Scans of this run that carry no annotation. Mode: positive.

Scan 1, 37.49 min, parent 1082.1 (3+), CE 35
M/Z: 1018.4,1025.5,1027.4,1028.4,1033.8,1037.5,1063.5,1066.8,1069.9,1485.9
height: 53,27,66,30,35,41,28,100,57,33

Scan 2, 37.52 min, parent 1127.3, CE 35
M/Z: 770.6,827.2,848.4,850.2,869.8,882.2,1012.7,1063.6,1096.8,1109.6
height: 46,100,24,21,46,32,60,18,35,26

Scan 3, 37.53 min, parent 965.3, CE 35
M/Z: 544.5,557.5,657.2,706.6,835.7,879.9,901.2,933.2,946.8,947.7
height: 36,38,33,48,64,42,58,100,47,39

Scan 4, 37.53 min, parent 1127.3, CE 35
M/Z: 626.5,785.0,869.7,881.5,1012.3,1040.4,1073.5,1096.1,1097.9,1110.4
height: 33,49,37,46,36,36,100,35,31,62

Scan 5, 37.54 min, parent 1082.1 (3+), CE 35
M/Z: 1012.5,1018.2,1025.4,1027.6,1034.1,1037.9,1043.6,1066.5,1067.2,1069.8
height: 85,83,66,82,53,78,60,100,46,63

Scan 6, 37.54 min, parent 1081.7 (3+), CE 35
M/Z: 1012.5,1018.4,1025.3,1027.4,1033.7,1043.4,1060.7,1066.2,1066.9,1070.0
height: 74,97,53,100,56,61,56,64,92,73

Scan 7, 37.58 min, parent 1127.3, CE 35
M/Z: 648.3,869.2,1012.2,1021.8,1069.8,1093.9,1095.5,1101.9,1109.6,1112.9
height: 42,47,72,56,64,100,59,90,94,45

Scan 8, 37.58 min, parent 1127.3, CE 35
M/Z: 333.1,339.4,501.0,615.3,627.2,653.4,832.6,987.1,1013.6,1109.5
height: 89,49,69,64,35,36,63,34,39,100

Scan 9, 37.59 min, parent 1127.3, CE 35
M/Z: 922.8,967.2,1062.4,1075.7,1092.4,1095.2,1107.8,1111.1,1116.0,1116.8
height: 70,47,33,17,26,31,30,100,79,45

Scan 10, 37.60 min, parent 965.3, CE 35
M/Z: 481.2,526.0,706.2,720.3,741.2,781.8,819.3,905.6,916.3,946.5
height: 25,29,25,49,53,25,100,24,57,35

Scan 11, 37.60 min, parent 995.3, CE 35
M/Z: 532.5,665.6,766.3,789.1,880.1,927.2,931.5,951.0,980.5,983.5
height: 34,27,34,28,39,58,39,35,46,100

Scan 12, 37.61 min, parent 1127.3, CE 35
M/Z: 470.1,520.6,883.8,909.2,993.5,1042.2,1070.7,1078.1,1083.8,1091.0
height: 38,37,36,45,77,42,100,90,48,30

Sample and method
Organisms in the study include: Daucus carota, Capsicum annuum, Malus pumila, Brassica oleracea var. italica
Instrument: LTQ-FT (Thermo Fisher Scientific)
Sample: isolate: KDRI2022_SE62_KP013; organism: Spinacia oleracea; tissue: shoot
Data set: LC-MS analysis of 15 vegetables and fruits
